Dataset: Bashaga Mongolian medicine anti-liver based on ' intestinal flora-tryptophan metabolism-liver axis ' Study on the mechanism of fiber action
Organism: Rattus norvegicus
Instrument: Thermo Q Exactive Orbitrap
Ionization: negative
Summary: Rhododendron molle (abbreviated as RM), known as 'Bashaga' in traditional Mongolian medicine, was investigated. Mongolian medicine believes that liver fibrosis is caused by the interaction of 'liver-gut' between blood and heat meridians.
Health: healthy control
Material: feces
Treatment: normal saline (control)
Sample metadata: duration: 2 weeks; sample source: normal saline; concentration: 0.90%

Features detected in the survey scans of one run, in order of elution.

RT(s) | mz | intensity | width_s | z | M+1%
309 | 193.8149 | 3.3e5 | 209 | - | -
309 | 554.1237 | 3.0e5 | 20 | - | -
309 | 164.8352 | 2.4e5 | 41 | - | -
309 | 465.3222 | 2.0e5 | 13 | - | -
309 | 451.2702 | 1.8e5 | 13 | - | -
309 | 191.9455 | 1.5e5 | 113 | - | -
309 | 553.2841 | 1.1e5 | 11 | - | -
309 | 226.8008 | 1.1e5 | 31 | - | -
309 | 491.3383 | 9.8e4 | 81 | - | -
309 | 208.9359 | 9.6e4 | 31 | - | -
309 | 177.8439 | 8.6e4 | 33 | - | -
309 | 545.2789 | 7.9e4 | 11 | - | -
309 | 179.8410 | 6.3e4 | 44 | - | -
309 | 259.1915 | 5.2e4 | 9 | - | -
309 | 356.0472 | 5.1e4 | 33 | - | -
309 | 383.2082 | 4.7e4 | 11 | - | -
309 | 195.8011 | 3.4e4 | 28 | - | -
309 | 105.9591 | 3.0e4 | 17 | - | -
309 | 316.7392 | 3.0e4 | 22 | - | -
309 | 218.8759 | 2.9e4 | 33 | - | -
309 | 507.3686 | 2.5e4 | 13 | - | -
311 | 485.2911 | 3.6e5 | 15 | 1 | 29
311 | 249.1131 | 1.7e5 | 7 | - | -
311 | 280.1244 | 1.2e5 | 74 | - | -
311 | 311.1864 | 1.2e5 | 9 | - | -
311 | 719.4137 | 6.3e4 | 20 | - | -
311 | 125.8720 | 4.4e4 | 41 | - | -
311 | 399.2753 | 3.3e4 | 15 | - | -
311 | 181.1590 | 3.1e4 | 9 | - | -
311 | 433.2235 | 2.9e4 | 20 | - | -
311 | 129.0181 | 2.4e4 | 15 | - | -
311 | 353.1972 | 2.1e4 | 9 | - | -
311 | 281.1758 | 1.6e4 | 15 | - | -
313 | 596.3236 | 3.2e5 | 20 | 1 | 40
313 | 410.2313 | 2.2e5 | 17 | 1 | 26
313 | 495.3330 | 1.3e5 | 24 | 1 | 37
313 | 459.3117 | 9.3e4 | 15 | - | -
313 | 567.2996 | 9.0e4 | 11 | - | -
313 | 495.2963 | 6.2e4 | 15 | - | -
313 | 335.2227 | 6.2e4 | 17 | - | -
313 | 383.2438 | 4.2e4 | 39 | - | -
315 | 461.2915 | 2.5e5 | 11 | 1 | 24
315 | 447.3118 | 2.3e5 | 44 | - | -
315 | 580.1977 | 2.3e5 | 22 | 1 | 31
315 | 392.2294 | 1.9e5 | 9 | - | -
315 | 553.1304 | 1.1e5 | 20 | - | -
315 | 391.2137 | 1.0e5 | 17 | - | -
315 | 659.3189 | 9.2e4 | 20 | - | -
315 | 311.1501 | 9.1e4 | 11 | - | -
315 | 523.2734 | 8.6e4 | 13 | - | -
315 | 556.1207 | 8.1e4 | 17 | - | -
315 | 409.1724 | 7.7e4 | 9 | - | -
315 | 556.3502 | 7.6e4 | 13 | - | -
315 | 572.3439 | 7.6e4 | 20 | - | -
315 | 555.1266 | 7.6e4 | 22 | - | -
315 | 541.2830 | 6.8e4 | 15 | - | -
315 | 535.3642 | 6.6e4 | 15 | - | -
315 | 455.2800 | 6.4e4 | 9 | - | -
315 | 170.8323 | 4.9e4 | 22 | - | -
315 | 241.7577 | 4.8e4 | 50 | - | -
315 | 586.3234 | 4.7e4 | 20 | - | -
315 | 454.0985 | 4.6e4 | 17 | - | -
315 | 329.0284 | 4.6e4 | 20 | - | -
315 | 439.1803 | 4.2e4 | 39 | - | -
315 | 374.1456 | 3.9e4 | 20 | - | -
315 | 397.2596 | 3.6e4 | 63 | - | -
315 | 481.3172 | 3.5e4 | 28 | - | -
315 | 335.1867 | 3.2e4 | 11 | - | -
315 | 425.2548 | 2.0e4 | 20 | - | -
318 | 926.4827 | 2.6e5 | 13 | 1 | 69
318 | 554.2040 | 1.8e5 | 9 | - | -
318 | 578.2197 | 1.8e5 | 9 | 1 | 53
318 | 605.2036 | 1.6e5 | 11 | - | -
318 | 535.2202 | 1.6e5 | 15 | - | -
318 | 683.1455 | 1.5e5 | 11 | - | -
318 | 527.1873 | 1.3e5 | 13 | - | -
318 | 582.2130 | 9.3e4 | 11 | - | -
318 | 521.2429 | 7.9e4 | 13 | - | -
318 | 225.0552 | 6.9e4 | 9 | - | -
318 | 134.0461 | 6.0e4 | 61 | - | -
318 | 622.1927 | 5.6e4 | 13 | - | -
320 | 317.1757 | 2.1e5 | 9 | - | -
320 | 381.1720 | 1.6e5 | 20 | - | -
320 | 265.1445 | 1.6e5 | 9 | - | -
320 | 393.1954 | 9.5e4 | 17 | - | -
320 | 417.2646 | 5.1e4 | 24 | - | -
320 | 700.1355 | 4.7e4 | 9 | - | -
320 | 551.3044 | 4.6e4 | 26 | - | -
320 | 557.3694 | 4.3e4 | 17 | - | -
320 | 520.3350 | 3.9e4 | 31 | - | -
320 | 531.2962 | 3.9e4 | 11 | - | -
322 | 497.3487 | 2.5e5 | 11 | 1 | 30
322 | 491.3014 | 1.9e5 | 11 | - | -
322 | 549.1039 | 1.7e5 | 7 | - | -
322 | 449.2909 | 1.1e5 | 15 | - | -
322 | 269.1759 | 9.6e4 | 7 | - | -
322 | 450.3307 | 6.5e4 | 20 | - | -
322 | 535.2736 | 4.9e4 | 11 | - | -
322 | 280.6261 | 4.7e4 | 46 | - | -
322 | 459.1146 | 4.3e4 | 9 | - | -
